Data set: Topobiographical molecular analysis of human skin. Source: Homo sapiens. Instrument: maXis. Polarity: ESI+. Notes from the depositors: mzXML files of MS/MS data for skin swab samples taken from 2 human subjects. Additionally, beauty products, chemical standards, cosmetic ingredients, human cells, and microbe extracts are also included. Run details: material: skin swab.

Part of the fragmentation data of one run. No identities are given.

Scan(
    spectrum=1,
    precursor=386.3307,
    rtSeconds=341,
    productMz=[107.0469, 115.0872, 133.0575, 165.0513, 191.0563, 195.1729, 196.0154, 220.1738, 254.2433, 315.1997, 327.2560, 384.2029, 384.2467, 386.3257],
    i=[9, 9, 8, 9, 8, 10, 8, 9, 16, 10, 13, 10, 15, 100]
)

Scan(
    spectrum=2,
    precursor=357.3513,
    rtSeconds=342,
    productMz=[106.0485, 130.0900, 163.0726, 296.2946, 297.2963, 298.3039, 357.3465],
    i=[5, 4, 6, 100, 27, 3, 69]
)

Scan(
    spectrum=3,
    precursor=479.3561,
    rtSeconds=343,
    productMz=[93.0726, 125.0585, 129.0631, 133.1011, 147.0630, 267.1645, 269.1994, 285.1534, 296.2943, 297.2957, 298.2993, 476.3778, 477.2934, 479.3491],
    i=[7, 8, 7, 11, 8, 8, 9, 10, 41, 29, 8, 9, 11, 100]
)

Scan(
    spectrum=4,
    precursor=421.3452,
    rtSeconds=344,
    productMz=[126.0522, 130.0588, 145.0751, 149.1479, 191.1109, 230.1009, 280.1480, 318.2752, 319.2766, 323.1558, 363.3324, 364.3374, 385.2653, 421.3394],
    i=[7, 4, 5, 5, 11, 5, 5, 10, 5, 5, 16, 7, 5, 100]
)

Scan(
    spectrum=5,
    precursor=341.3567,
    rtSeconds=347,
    productMz=[117.0534, 149.1017, 163.0748, 163.1512, 172.1161, 177.0096, 191.1359, 215.0267, 256.1024, 296.2955, 297.3040, 297.3384, 327.0770, 338.0373],
    i=[13, 14, 80, 13, 15, 13, 12, 12, 12, 100, 24, 13, 56, 13]
)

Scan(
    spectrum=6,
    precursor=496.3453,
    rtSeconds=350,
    productMz=[98.9829, 104.1070, 124.9990, 125.0963, 179.0364, 184.0727, 236.1501, 283.2748, 422.3347, 459.3009, 460.5513, 478.3244, 480.3608, 496.3389],
    i=[6, 15, 16, 6, 7, 27, 8, 6, 6, 6, 6, 11, 10, 100]
)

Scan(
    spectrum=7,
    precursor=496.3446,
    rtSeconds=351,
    productMz=[104.1075, 119.0842, 125.0005, 166.9905, 176.0878, 183.1001, 184.0741, 236.1467, 311.2888, 478.3230, 479.3245, 480.3674, 481.3637, 496.3378],
    i=[12, 6, 6, 5, 6, 5, 30, 15, 6, 9, 6, 9, 6, 100]
)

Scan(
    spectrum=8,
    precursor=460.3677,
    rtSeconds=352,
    productMz=[121.0973, 141.0872, 159.1587, 203.1053, 236.1492, 261.1480, 289.0631, 301.2115, 304.1308, 334.1778, 391.1890, 399.2201, 442.3542, 460.3613],
    i=[6, 6, 7, 6, 30, 7, 7, 6, 7, 6, 6, 6, 10, 100]
)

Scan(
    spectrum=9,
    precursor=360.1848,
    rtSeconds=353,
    productMz=[105.0342, 106.0355, 163.0751, 164.0780, 327.2500, 358.2610],
    i=[24, 7, 100, 13, 4, 5]
)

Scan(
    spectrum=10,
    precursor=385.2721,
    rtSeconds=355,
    productMz=[99.0462, 115.0862, 138.0875, 183.1094, 189.0937, 196.0940, 197.0973, 199.1508, 233.1539, 256.0930, 322.3082, 323.3059, 383.3383, 385.2685],
    i=[6, 6, 16, 7, 6, 56, 16, 6, 6, 6, 10, 6, 7, 100]
)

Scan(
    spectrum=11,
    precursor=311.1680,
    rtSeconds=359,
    productMz=[91.0534, 118.0770, 135.0441, 145.0751, 146.0707, 147.0767, 153.1245, 161.0967, 175.1498, 179.1029, 208.1327, 272.8618, 277.2173, 309.1285],
    i=[8, 20, 100, 6, 11, 5, 5, 64, 5, 6, 6, 5, 8, 9]
)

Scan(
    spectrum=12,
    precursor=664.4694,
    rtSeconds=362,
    productMz=[105.0341, 163.0789, 254.1307, 298.0007, 326.3027, 338.1583, 365.1350, 366.1394, 367.1440, 371.1122, 414.0786, 647.4347, 648.4401, 664.4647],
    i=[11, 11, 7, 8, 10, 7, 100, 18, 10, 11, 9, 15, 13, 52]
)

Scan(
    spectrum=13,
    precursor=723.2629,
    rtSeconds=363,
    productMz=[163.0744, 217.1955, 312.1714, 365.1365, 380.2094, 381.1116, 382.1112, 383.1099, 392.2275, 404.2607, 427.1069, 527.2902, 550.2940, 721.4872],
    i=[8, 4, 4, 23, 5, 100, 34, 14, 4, 5, 8, 4, 4, 8]
)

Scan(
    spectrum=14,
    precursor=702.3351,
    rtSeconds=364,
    productMz=[105.0335, 163.0755, 164.0782, 343.1539, 344.1554, 360.1787, 365.1358],
    i=[16, 71, 6, 30, 9, 4, 100]
)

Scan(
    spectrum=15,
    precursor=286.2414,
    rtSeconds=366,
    productMz=[109.0992, 111.1136, 135.0116, 135.0467, 137.1307, 164.1508, 191.1470, 211.2045, 212.0779, 212.2111, 246.1035, 247.2432, 267.2002, 284.3303],
    i=[3, 4, 3, 3, 6, 3, 4, 11, 4, 4, 3, 4, 3, 100]
)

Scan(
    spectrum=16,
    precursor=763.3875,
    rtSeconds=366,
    productMz=[146.9821, 221.0528, 321.1426, 365.1337, 366.1355, 420.2372, 421.2321, 422.2361, 423.2369],
    i=[10, 8, 10, 22, 4, 3, 100, 24, 5]
)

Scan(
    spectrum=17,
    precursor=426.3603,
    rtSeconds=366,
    productMz=[111.0767, 115.0765, 159.1160, 165.1585, 190.1258, 287.1528, 297.2160, 322.0560, 323.0844, 367.2992, 381.0947, 390.2926, 409.4056, 426.3574],
    i=[6, 7, 6, 7, 7, 7, 7, 8, 9, 7, 7, 7, 7, 100]
)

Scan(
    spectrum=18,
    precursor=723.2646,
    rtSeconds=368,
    productMz=[109.0694, 127.1011, 133.1006, 243.1525, 275.1656, 284.3365, 365.1379, 381.1104, 381.2725, 382.1156, 383.1045, 430.2612, 435.0624, 687.4923],
    i=[8, 8, 8, 8, 8, 9, 8, 100, 9, 30, 12, 8, 8, 10]
)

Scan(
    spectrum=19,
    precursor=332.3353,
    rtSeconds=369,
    productMz=[106.0351, 107.0859, 137.1313, 149.0616, 173.0433, 198.1281, 217.1940, 240.2692, 284.2627, 293.2118, 313.2542, 328.7372, 330.1865, 332.3308],
    i=[6, 5, 5, 17, 5, 5, 5, 12, 5, 8, 6, 6, 5, 100]
)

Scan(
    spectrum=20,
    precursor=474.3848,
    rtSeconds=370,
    productMz=[116.0532, 121.1016, 125.0949, 188.1462, 218.1987, 236.1488, 250.1905, 305.2063, 352.2756, 393.1605, 411.1704, 455.3651, 456.3626, 474.3779],
    i=[2, 4, 3, 2, 2, 17, 3, 4, 3, 3, 6, 3, 7, 100]
)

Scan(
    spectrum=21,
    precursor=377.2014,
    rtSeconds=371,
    productMz=[119.0907, 155.1065, 157.0114, 187.0680, 189.1622, 194.0497, 219.2161, 258.1941, 297.2406, 298.2436, 299.2357, 301.1528, 301.2632, 375.3684],
    i=[3, 4, 3, 3, 4, 4, 3, 4, 100, 18, 4, 4, 4, 6]
)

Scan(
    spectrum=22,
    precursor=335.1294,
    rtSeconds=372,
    productMz=[95.0859, 109.0287, 135.0325, 149.0242, 187.9392, 275.2318, 287.2036, 293.2121, 295.1704, 296.1628, 332.3309, 333.2444, 333.3370, 335.1258],
    i=[7, 6, 5, 5, 6, 6, 10, 8, 25, 8, 11, 7, 17, 100]
)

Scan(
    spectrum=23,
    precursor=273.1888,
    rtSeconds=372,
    productMz=[110.1025, 123.1176, 135.1145, 155.0827, 157.1031, 182.1097, 197.1328, 207.2099, 210.1041, 211.1059, 212.1548, 225.1298, 255.1744, 273.1850],
    i=[6, 7, 7, 6, 9, 10, 28, 6, 8, 8, 7, 25, 20, 100]
)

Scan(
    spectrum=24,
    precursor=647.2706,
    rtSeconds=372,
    productMz=[105.0691, 193.1590, 210.0994, 212.1447, 290.2575, 335.1262, 336.1311, 337.1092, 338.0962, 365.1314, 368.1534, 496.2957, 594.3679, 645.3994],
    i=[6, 7, 6, 5, 6, 100, 27, 25, 6, 10, 6, 6, 6, 7]
)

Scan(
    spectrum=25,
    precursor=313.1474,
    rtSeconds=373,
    productMz=[91.0530, 105.0296, 121.0323, 148.9926, 149.0224, 149.0579, 150.0286, 151.0209, 161.0975, 185.1314, 232.1624, 263.2351, 279.2297, 295.2188],
    i=[25, 8, 7, 6, 100, 18, 9, 6, 9, 6, 7, 8, 10, 6]
)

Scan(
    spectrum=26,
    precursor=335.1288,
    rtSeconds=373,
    productMz=[109.1033, 136.9288, 149.0587, 150.0623, 221.1141, 269.0819, 273.2003, 293.2014, 295.1629, 296.1703, 313.1750, 332.1924, 332.3282, 335.1252],
    i=[4, 4, 5, 4, 4, 4, 5, 4, 12, 6, 5, 4, 7, 100]
)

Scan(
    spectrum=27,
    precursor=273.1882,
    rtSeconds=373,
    productMz=[129.0703, 133.0988, 142.0767, 148.1347, 155.0882, 157.0986, 182.1050, 197.1336, 217.1945, 225.1288, 226.1269, 235.2097, 255.1745, 271.1895],
    i=[41, 29, 41, 28, 36, 39, 47, 73, 62, 100, 35, 42, 95, 28]
)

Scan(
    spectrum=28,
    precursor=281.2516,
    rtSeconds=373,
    productMz=[117.0040, 121.0301, 123.1162, 147.1164, 149.0231, 150.0271, 166.1258, 167.0349, 167.1369, 205.1975, 239.1318, 247.2037, 263.2368, 279.2319],
    i=[5, 14, 5, 7, 100, 16, 5, 7, 6, 6, 5, 6, 9, 5]
)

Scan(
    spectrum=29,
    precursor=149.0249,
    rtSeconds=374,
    productMz=[93.0706, 116.0382, 121.0280, 121.0992, 122.0322, 130.9650, 132.0069, 133.9740, 146.9658, 149.0238],
    i=[3, 3, 10, 3, 3, 4, 4, 3, 4, 100]
)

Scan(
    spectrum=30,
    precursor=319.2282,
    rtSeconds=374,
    productMz=[149.1309, 155.1064, 176.1563, 179.0895, 183.1753, 257.1442, 271.1633, 274.1145, 275.1520, 276.1723, 277.1180, 293.1682, 317.1652, 317.2099],
    i=[23, 26, 25, 23, 23, 33, 25, 22, 66, 22, 23, 23, 25, 100]
)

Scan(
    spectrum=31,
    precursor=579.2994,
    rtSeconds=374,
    productMz=[99.9843, 115.9568, 133.0964, 232.1441, 240.1484, 293.2078, 301.1405, 302.1436, 307.2206, 308.2634, 309.2362, 337.2087, 345.1955, 577.3357],
    i=[10, 9, 9, 9, 10, 14, 100, 13, 12, 9, 12, 17, 16, 27]
)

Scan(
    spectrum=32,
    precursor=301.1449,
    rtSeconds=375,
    productMz=[123.1194, 128.0217, 155.1460, 183.1027, 200.1425, 207.2087, 229.1911, 231.2031, 247.1795, 265.2219, 267.2300, 275.1689, 299.1448, 301.1408],
    i=[11, 5, 5, 5, 4, 8, 4, 5, 8, 7, 7, 7, 8, 100]
)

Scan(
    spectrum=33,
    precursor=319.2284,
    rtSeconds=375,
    productMz=[109.1033, 119.0885, 121.1016, 123.1184, 169.0211, 229.2001, 260.0758, 264.2316, 268.2021, 275.1543, 286.2641, 305.2307, 317.2051, 319.2250],
    i=[4, 4, 4, 4, 5, 4, 4, 5, 4, 5, 5, 4, 14, 100]
)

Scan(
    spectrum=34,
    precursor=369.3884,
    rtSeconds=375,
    productMz=[100.0738, 130.0520, 165.1611, 199.9654, 275.1532, 293.1674, 301.1382, 316.2842, 324.3257, 325.3287, 342.2137, 345.2058, 367.2491, 369.3841],
    i=[1, 1, 1, 1, 1, 1, 1, 1, 12, 4, 1, 1, 2, 100]
)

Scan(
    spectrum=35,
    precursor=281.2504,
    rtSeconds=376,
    productMz=[93.0345, 121.0283, 149.0238, 150.0268, 181.1571],
    i=[3, 7, 100, 15, 3]
)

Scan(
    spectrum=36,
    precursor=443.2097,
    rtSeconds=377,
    productMz=[142.9375, 183.1028, 187.0897, 194.1272, 215.0531, 271.0946, 279.2337, 303.6870, 325.2859, 361.2540, 363.2568, 410.1623, 440.4012, 443.2051],
    i=[8, 9, 9, 10, 8, 8, 8, 8, 8, 13, 13, 8, 19, 100]
)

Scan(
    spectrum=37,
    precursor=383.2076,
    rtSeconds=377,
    productMz=[97.0637, 107.0510, 119.0820, 138.0922, 145.0704, 162.1321, 177.1262, 203.1889, 219.1395, 267.1125, 324.3243, 325.3288, 333.2333, 383.2043],
    i=[5, 5, 5, 5, 5, 6, 5, 6, 5, 6, 100, 16, 5, 33]
)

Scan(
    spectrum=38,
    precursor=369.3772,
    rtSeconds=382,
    productMz=[105.0730, 111.1143, 121.0967, 131.0811, 145.1014, 160.9670, 181.1226, 242.0840, 259.2459, 295.2303, 324.3247, 325.3297, 327.1985, 333.1496],
    i=[6, 6, 6, 6, 6, 6, 6, 6, 6, 6, 100, 28, 8, 6]
)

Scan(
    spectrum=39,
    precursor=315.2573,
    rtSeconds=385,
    productMz=[107.0870, 109.1020, 121.1007, 122.1066, 123.1162, 135.1171, 149.1313, 205.1955, 206.1998, 223.2059, 224.2094, 241.2171, 297.2428, 298.2435],
    i=[10, 17, 31, 7, 20, 27, 19, 100, 14, 72, 10, 15, 44, 12]
)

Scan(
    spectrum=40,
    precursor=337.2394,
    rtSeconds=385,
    productMz=[103.0551, 151.0942, 173.1009, 179.0364, 191.1882, 193.0827, 194.0893, 203.1804, 208.1270, 240.2194, 309.2207, 314.1311, 335.2298, 337.2344],
    i=[5, 5, 5, 5, 6, 17, 5, 5, 5, 5, 7, 5, 6, 100]
)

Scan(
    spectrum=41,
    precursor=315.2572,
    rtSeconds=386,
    productMz=[93.0666, 109.1002, 121.1007, 123.1155, 149.0574, 149.1326, 167.1427, 205.1956, 206.1953, 223.2059, 251.2384, 279.2358, 297.2384, 298.2467],
    i=[17, 17, 18, 22, 39, 29, 19, 100, 17, 76, 29, 23, 70, 18]
)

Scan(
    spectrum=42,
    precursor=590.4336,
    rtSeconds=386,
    productMz=[108.0988, 121.0643, 177.1091, 278.1548, 285.1482, 291.2341, 335.2561, 442.3286, 447.2501, 448.2608, 573.4012, 574.3976, 575.4279, 590.4272],
    i=[9, 12, 11, 9, 12, 14, 10, 10, 11, 9, 78, 33, 10, 100]
)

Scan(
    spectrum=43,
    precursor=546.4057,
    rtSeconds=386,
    productMz=[121.0665, 177.1085, 191.1056, 221.1385, 273.1771, 330.2083, 343.2264, 344.2211, 387.2365, 403.2307, 404.2296, 529.3725, 530.3769, 546.3979],
    i=[12, 9, 14, 15, 9, 12, 12, 10, 14, 19, 12, 62, 11, 100]
)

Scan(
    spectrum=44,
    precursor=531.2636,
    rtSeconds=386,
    productMz=[125.0606, 137.1010, 165.0909, 167.1163, 183.2156, 265.1468, 290.2639, 291.2355, 317.2465, 452.3920, 471.3009, 528.3278, 529.3473, 531.2558],
    i=[6, 6, 8, 6, 6, 7, 6, 7, 9, 7, 8, 7, 44, 100]
)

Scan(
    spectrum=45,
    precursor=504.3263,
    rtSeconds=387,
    productMz=[133.0846, 239.1485, 291.2326, 359.2037, 360.2095, 407.3352, 408.3391, 409.3427, 424.3638, 425.3680, 485.3477, 486.3521, 487.3471, 502.3737],
    i=[7, 6, 8, 8, 5, 100, 22, 5, 23, 7, 27, 7, 5, 15]
)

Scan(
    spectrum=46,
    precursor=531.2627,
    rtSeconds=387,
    productMz=[142.9366, 245.1370, 403.2378, 413.2655, 414.2744, 451.3015, 452.3970, 471.3122, 483.3413, 497.3452, 511.3441, 528.3295, 529.3501, 531.2568],
    i=[7, 4, 4, 5, 6, 5, 4, 8, 4, 4, 4, 4, 18, 100]
)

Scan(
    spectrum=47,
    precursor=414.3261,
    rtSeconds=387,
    productMz=[109.1033, 121.0636, 127.1503, 165.0917, 209.1162, 209.1884, 227.1264, 247.2098, 271.1550, 272.1593, 396.3052, 397.2956, 398.2971, 412.3140],
    i=[10, 9, 9, 24, 15, 14, 9, 9, 100, 17, 10, 41, 20, 11]
)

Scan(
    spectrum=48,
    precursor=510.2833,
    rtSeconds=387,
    productMz=[429.3185, 430.3235, 431.3205, 507.3289, 508.3344],
    i=[100, 20, 6, 7, 4]
)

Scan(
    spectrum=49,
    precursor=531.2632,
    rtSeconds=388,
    productMz=[107.0098, 142.9374, 181.0836, 253.1410, 410.3637, 414.0976, 427.2962, 428.2910, 451.3650, 452.3842, 471.3078, 483.3269, 529.3522, 531.2576],
    i=[5, 8, 5, 3, 3, 3, 5, 5, 3, 6, 4, 3, 26, 100]
)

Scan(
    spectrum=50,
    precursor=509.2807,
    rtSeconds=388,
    productMz=[97.1010, 109.1034, 139.1151, 151.1151, 175.1446, 191.1800, 209.1503, 280.1119, 409.3441, 429.3180, 430.3223, 431.3275, 507.3294],
    i=[3, 4, 6, 4, 4, 4, 4, 4, 3, 100, 33, 12, 21]
)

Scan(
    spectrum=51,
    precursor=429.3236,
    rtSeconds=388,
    productMz=[111.0809, 155.0891, 185.1288, 197.1053, 209.1897, 264.0313, 282.0949, 297.1869, 311.1852, 324.3235, 326.2225, 369.3001, 426.4059, 429.3197],
    i=[10, 10, 11, 11, 12, 11, 11, 14, 10, 26, 12, 34, 11, 100]
)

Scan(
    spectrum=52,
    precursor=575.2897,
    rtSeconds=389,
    productMz=[142.9378, 149.0581, 221.0745, 239.0868, 265.1042, 271.1668, 451.2932, 455.3286, 456.3427, 471.3274, 494.3056, 495.3166, 496.4214, 575.2844],
    i=[2, 3, 2, 3, 4, 2, 2, 7, 2, 3, 2, 4, 3, 100]
)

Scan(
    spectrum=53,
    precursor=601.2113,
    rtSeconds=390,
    productMz=[125.1385, 185.0801, 233.0793, 299.1893, 301.1385, 305.1689, 325.2271, 416.2486, 473.3438, 474.3439, 479.3331, 599.1806, 599.3098, 601.2028],
    i=[7, 7, 9, 7, 13, 6, 14, 7, 44, 23, 8, 7, 7, 100]
)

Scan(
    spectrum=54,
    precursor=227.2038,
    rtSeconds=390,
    productMz=[107.0856, 109.1005, 111.0817, 111.1171, 121.1009, 125.0965, 135.1173, 139.1118, 149.1312, 153.1265, 167.1436, 191.1793, 192.1831, 209.1903],
    i=[10, 16, 11, 12, 20, 19, 43, 15, 17, 23, 9, 100, 12, 29]
)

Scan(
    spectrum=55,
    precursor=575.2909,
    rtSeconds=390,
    productMz=[142.9377, 151.0347, 195.0625, 239.0875, 271.1636, 280.1139, 287.1436, 325.2355, 363.2475, 455.3357, 471.3310, 494.3058, 496.4217, 575.2834],
    i=[7, 3, 3, 2, 3, 1, 2, 1, 2, 7, 4, 3, 3, 100]
)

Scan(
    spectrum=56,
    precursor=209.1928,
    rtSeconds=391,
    productMz=[95.0857, 109.1019, 111.1189, 121.1003, 122.1035, 135.1166, 137.1347, 139.1118, 149.0600, 149.1331, 151.1470, 191.1799, 192.1805, 209.1897],
    i=[18, 33, 14, 26, 13, 35, 34, 18, 14, 14, 12, 77, 29, 100]
)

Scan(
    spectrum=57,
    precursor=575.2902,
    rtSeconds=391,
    productMz=[142.9389, 271.1629, 272.1698, 273.1816, 280.1126, 287.1447, 301.1690, 325.2351, 455.3367, 471.3291, 491.3410, 495.3078, 495.3893, 575.2827],
    i=[5, 10, 3, 2, 2, 3, 3, 11, 6, 5, 3, 2, 3, 100]
)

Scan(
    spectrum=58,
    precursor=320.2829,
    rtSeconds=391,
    productMz=[107.0860, 112.0301, 129.0722, 188.1191, 193.1945, 205.1549, 211.2034, 212.2057, 229.2147, 279.1242, 285.2406, 286.2485, 303.2529, 305.2491],
    i=[12, 11, 10, 11, 17, 12, 60, 21, 25, 12, 100, 21, 16, 12]
)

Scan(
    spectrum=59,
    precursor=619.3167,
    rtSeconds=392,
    productMz=[131.0077, 142.9382, 151.0333, 199.0914, 237.0727, 239.0858, 243.1225, 265.1008, 319.2206, 321.2431, 499.3618, 500.3646, 515.3577, 619.3104],
    i=[2, 4, 2, 2, 2, 4, 2, 2, 4, 4, 17, 3, 2, 100]
)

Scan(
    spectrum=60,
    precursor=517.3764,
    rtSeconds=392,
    productMz=[188.1028, 208.0727, 221.1427, 232.1384, 291.1593, 323.2419, 333.1779, 406.2583, 481.3379, 498.2465, 511.8018, 514.3571, 515.3490, 517.3704],
    i=[7, 8, 14, 9, 7, 8, 8, 7, 8, 8, 8, 19, 19, 100]
)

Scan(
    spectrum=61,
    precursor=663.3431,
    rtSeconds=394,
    productMz=[142.9371, 265.0995, 287.1440, 309.1330, 353.1613, 365.1393, 543.3873, 544.3852, 559.3852, 562.3984, 563.4001, 583.3972, 583.4417, 663.3368],
    i=[6, 6, 3, 4, 3, 5, 15, 11, 5, 4, 6, 3, 3, 100]
)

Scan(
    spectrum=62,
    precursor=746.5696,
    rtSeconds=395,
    productMz=[186.0877, 195.1174, 331.1933, 423.2180, 483.3693, 484.3669, 649.4462, 650.4558, 663.3290, 709.4448, 729.5483, 731.5646, 744.9885, 746.5629],
    i=[7, 7, 11, 8, 18, 15, 29, 16, 12, 10, 9, 8, 8, 100]
)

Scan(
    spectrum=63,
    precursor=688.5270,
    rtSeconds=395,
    productMz=[161.1135, 177.1121, 257.2471, 283.2641, 301.2772, 337.1085, 353.2182, 503.3081, 605.4236, 606.4231, 607.4280, 671.4915, 672.4940, 688.5197],
    i=[5, 6, 6, 6, 5, 6, 4, 10, 20, 10, 7, 16, 16, 100]
)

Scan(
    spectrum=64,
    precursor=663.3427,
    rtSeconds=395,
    productMz=[195.0612, 265.1017, 265.1632, 281.2474, 331.1764, 365.1306, 415.2484, 543.3817, 544.3923, 545.3871, 563.3975, 583.4381, 584.4427, 663.3350],
    i=[4, 5, 6, 5, 6, 5, 7, 18, 10, 5, 5, 7, 7, 100]
)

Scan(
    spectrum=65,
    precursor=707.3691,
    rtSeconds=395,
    productMz=[195.0572, 243.1257, 353.1645, 407.2760, 543.3828, 587.4129, 588.4164, 605.4172, 606.4236, 607.4275, 627.4642, 687.5272, 705.4564, 707.3623],
    i=[4, 6, 5, 6, 4, 40, 7, 7, 16, 17, 7, 6, 8, 100]
)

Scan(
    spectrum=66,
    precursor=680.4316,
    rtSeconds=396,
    productMz=[113.0974, 141.1169, 199.1285, 261.1865, 281.2007, 389.2448, 583.4386, 584.4515, 600.4677, 601.4679, 602.4655, 605.4167, 677.4305, 678.4446],
    i=[5, 8, 8, 5, 5, 6, 20, 11, 100, 35, 9, 16, 8, 5]
)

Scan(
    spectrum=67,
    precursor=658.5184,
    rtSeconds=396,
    productMz=[102.0686, 109.1054, 133.0853, 319.2294, 361.2356, 459.2777, 487.2397, 543.3914, 561.3959, 562.3990, 563.4110, 641.4793, 642.4777, 655.4098],
    i=[9, 9, 17, 9, 8, 9, 8, 9, 100, 37, 12, 22, 17, 9]
)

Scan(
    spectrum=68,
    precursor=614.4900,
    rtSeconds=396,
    productMz=[115.1138, 173.1525, 178.1119, 243.1495, 251.1728, 271.2702, 313.2033, 319.2246, 329.2134, 379.2486, 415.2607, 597.4601, 598.4581, 614.4816],
    i=[8, 16, 8, 9, 8, 8, 10, 11, 8, 8, 14, 28, 19, 100]
)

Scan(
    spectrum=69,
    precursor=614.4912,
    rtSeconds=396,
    productMz=[133.0255, 137.1361, 173.1556, 177.1094, 271.2654, 289.2399, 317.2057, 321.2376, 354.2303, 400.3661, 426.3034, 597.4589, 598.4591, 599.4673],
    i=[18, 31, 30, 38, 25, 30, 40, 51, 22, 18, 19, 100, 48, 28]
)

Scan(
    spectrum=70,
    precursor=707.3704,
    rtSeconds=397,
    productMz=[239.0862, 239.1515, 283.1055, 328.2258, 413.1979, 587.4175, 588.4058, 605.4247, 606.4328, 607.4344, 627.4703, 703.5363, 705.4749, 707.3671],
    i=[19, 14, 15, 13, 35, 44, 13, 20, 18, 24, 15, 14, 14, 100]
)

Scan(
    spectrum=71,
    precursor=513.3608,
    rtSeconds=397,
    productMz=[133.0845, 169.1971, 177.1131, 213.2198, 221.1424, 232.1201, 289.1712, 301.2722, 327.2010, 398.2697, 495.3875, 496.3923, 511.3372, 513.3564],
    i=[18, 7, 12, 9, 7, 7, 7, 14, 24, 6, 100, 38, 9, 44]
)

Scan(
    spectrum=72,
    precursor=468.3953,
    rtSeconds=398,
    productMz=[133.0866, 177.1126, 199.1315, 213.2222, 221.1389, 239.1460, 257.2448, 283.1742, 301.2726, 407.3366, 451.3633, 452.3692, 453.3648, 468.3906],
    i=[31, 30, 7, 8, 9, 7, 15, 24, 5, 11, 100, 27, 10, 17]
)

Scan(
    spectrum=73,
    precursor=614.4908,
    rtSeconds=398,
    productMz=[115.1104, 173.1553, 174.1584, 231.1968, 233.1714, 240.0779, 265.1537, 315.1908, 317.2085, 481.3029, 597.4551, 598.4600, 599.4672, 614.4854],
    i=[12, 19, 14, 10, 10, 8, 10, 12, 11, 8, 29, 18, 10, 100]
)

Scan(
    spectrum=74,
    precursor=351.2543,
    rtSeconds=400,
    productMz=[133.0828, 133.0989, 151.0455, 152.1015, 165.1076, 230.1405, 305.0643, 309.2062, 322.1634, 331.2615, 333.2950, 348.7446, 349.2441, 351.2503],
    i=[11, 5, 6, 14, 6, 6, 6, 13, 5, 6, 8, 10, 10, 100]
)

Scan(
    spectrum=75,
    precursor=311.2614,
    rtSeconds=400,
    productMz=[99.0799, 107.0865, 121.1028, 135.1151, 137.1330, 141.1282, 151.1481, 164.1510, 219.2131, 220.2225, 237.2207, 265.2573, 309.2055, 311.2580],
    i=[7, 12, 8, 21, 5, 7, 6, 6, 9, 10, 15, 7, 18, 100]
)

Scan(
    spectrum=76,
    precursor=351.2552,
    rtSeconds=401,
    productMz=[135.1141, 151.0961, 230.1368, 233.0115, 233.1937, 243.1062, 309.2036, 330.2533, 331.3030, 333.2971, 348.7507, 349.1629, 349.2784, 351.2502],
    i=[3, 14, 4, 3, 2, 2, 5, 2, 2, 7, 6, 4, 2, 100]
)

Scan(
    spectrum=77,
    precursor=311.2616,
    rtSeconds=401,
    productMz=[98.0555, 109.1028, 121.1017, 123.1132, 135.1190, 137.1309, 155.1049, 163.1471, 173.1037, 185.1261, 219.2112, 237.2201, 309.2015, 311.2579],
    i=[6, 9, 9, 6, 13, 6, 8, 8, 6, 6, 8, 15, 10, 100]
)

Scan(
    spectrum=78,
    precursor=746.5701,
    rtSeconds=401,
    productMz=[127.0205, 221.1395, 223.1546, 245.1534, 312.1949, 315.2917, 547.2985, 585.3047, 598.4658, 631.3563, 729.5364, 730.5359, 743.8929, 746.5634],
    i=[4, 8, 5, 6, 5, 5, 5, 5, 5, 5, 24, 7, 5, 100]
)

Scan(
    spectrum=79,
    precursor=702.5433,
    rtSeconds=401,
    productMz=[133.0851, 155.1065, 177.1154, 245.1938, 271.2617, 283.2593, 311.2520, 391.7515, 503.3111, 541.3275, 607.3848, 685.5038, 686.5192, 702.5340],
    i=[8, 4, 5, 4, 7, 10, 7, 4, 5, 5, 6, 22, 11, 100]
)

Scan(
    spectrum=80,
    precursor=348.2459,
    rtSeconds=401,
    productMz=[121.1012, 131.0009, 136.1198, 151.0981, 163.1489, 219.2122, 220.2182, 230.1358, 237.2205, 238.2260, 255.2344, 311.2558, 329.2731, 348.2413],
    i=[29, 17, 16, 21, 18, 19, 15, 21, 81, 34, 19, 100, 25, 59]
)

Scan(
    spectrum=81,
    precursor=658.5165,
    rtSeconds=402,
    productMz=[133.0853, 146.0923, 177.1117, 265.1666, 315.2884, 327.1965, 355.0764, 355.2781, 442.2679, 459.2831, 641.4843, 642.4846, 643.4886, 658.5112],
    i=[10, 5, 6, 6, 6, 7, 5, 5, 5, 5, 41, 18, 5, 100]
)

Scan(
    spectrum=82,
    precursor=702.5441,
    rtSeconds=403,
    productMz=[133.0854, 177.1164, 199.1257, 221.1457, 256.2426, 293.2015, 337.1718, 373.2683, 385.1643, 605.4211, 685.5101, 686.5120, 700.4935, 702.5344],
    i=[10, 11, 13, 7, 7, 7, 7, 12, 13, 8, 28, 15, 8, 100]
)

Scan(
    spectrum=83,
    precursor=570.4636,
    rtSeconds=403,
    productMz=[107.0859, 125.0941, 133.0859, 183.2077, 185.0638, 239.1596, 255.2289, 271.2603, 371.2262, 372.2339, 553.4291, 554.4329, 555.4406, 570.4562],
    i=[8, 7, 23, 10, 8, 8, 12, 9, 31, 12, 66, 35, 11, 100]
)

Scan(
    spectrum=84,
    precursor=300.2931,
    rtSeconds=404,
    productMz=[95.0832, 97.1037, 109.1010, 145.0834, 149.1323, 165.1611, 239.2345, 257.2445, 263.2348, 282.2803, 283.2613, 284.2612, 284.2881, 300.2917],
    i=[12, 11, 10, 14, 13, 14, 15, 17, 15, 10, 31, 26, 18, 100]
)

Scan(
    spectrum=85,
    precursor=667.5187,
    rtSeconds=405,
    productMz=[131.0015, 149.0135, 293.1753, 311.1870, 339.2499, 340.2515, 340.7585, 342.2443, 348.2427, 351.2500, 352.2529, 506.3691, 506.8725, 664.4690],
    i=[6, 7, 6, 11, 63, 14, 7, 6, 15, 100, 23, 10, 7, 7]
)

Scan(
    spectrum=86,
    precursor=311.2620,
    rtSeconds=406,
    productMz=[97.1006, 109.1006, 111.0817, 111.1168, 121.1019, 123.1162, 133.0988, 135.1160, 136.1251, 137.1281, 219.2112, 237.2210, 239.2360, 311.2588],
    i=[17, 10, 14, 7, 10, 10, 6, 16, 7, 9, 17, 13, 14, 100]
)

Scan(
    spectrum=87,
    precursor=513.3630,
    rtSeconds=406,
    productMz=[105.0323, 177.0902, 223.0535, 293.1813, 311.1839, 329.2015, 348.2415, 348.7433, 349.2456, 369.2640, 377.1954, 397.2704, 455.3135, 511.3348],
    i=[19, 92, 10, 11, 17, 13, 100, 54, 23, 11, 24, 15, 11, 20]
)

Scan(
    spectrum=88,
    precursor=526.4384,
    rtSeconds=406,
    productMz=[109.1033, 133.0871, 143.1048, 149.0969, 177.1124, 229.1962, 327.2030, 328.2041, 369.2468, 413.2656, 453.2930, 509.4028, 510.4063, 523.2175],
    i=[14, 16, 14, 12, 15, 12, 55, 22, 11, 11, 14, 100, 43, 33]
)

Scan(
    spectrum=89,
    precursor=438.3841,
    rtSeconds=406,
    productMz=[133.0842, 151.0958, 177.1113, 221.1396, 239.1499, 240.1475, 271.2623, 356.2810, 377.3210, 421.3506, 422.3547, 423.3567, 435.2621, 436.2808],
    i=[11, 13, 15, 9, 100, 12, 14, 17, 9, 81, 53, 16, 11, 9]
)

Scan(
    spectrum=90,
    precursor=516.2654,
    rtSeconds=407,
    productMz=[105.0332, 123.0458, 148.9756, 177.0911, 178.0958, 321.1696, 377.1958, 378.1957, 397.2649, 399.2853, 499.2423, 513.2075, 513.3572, 514.3595],
    i=[37, 5, 5, 100, 15, 7, 25, 7, 9, 16, 5, 6, 46, 43]
)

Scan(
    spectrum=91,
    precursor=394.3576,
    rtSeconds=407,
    productMz=[107.0887, 133.0909, 162.0941, 195.1227, 196.1265, 197.1275, 202.0738, 265.2550, 283.2580, 309.1543, 312.1855, 353.1747, 377.3245, 378.3258],
    i=[11, 10, 8, 93, 10, 17, 8, 10, 8, 8, 8, 8, 100, 23]
)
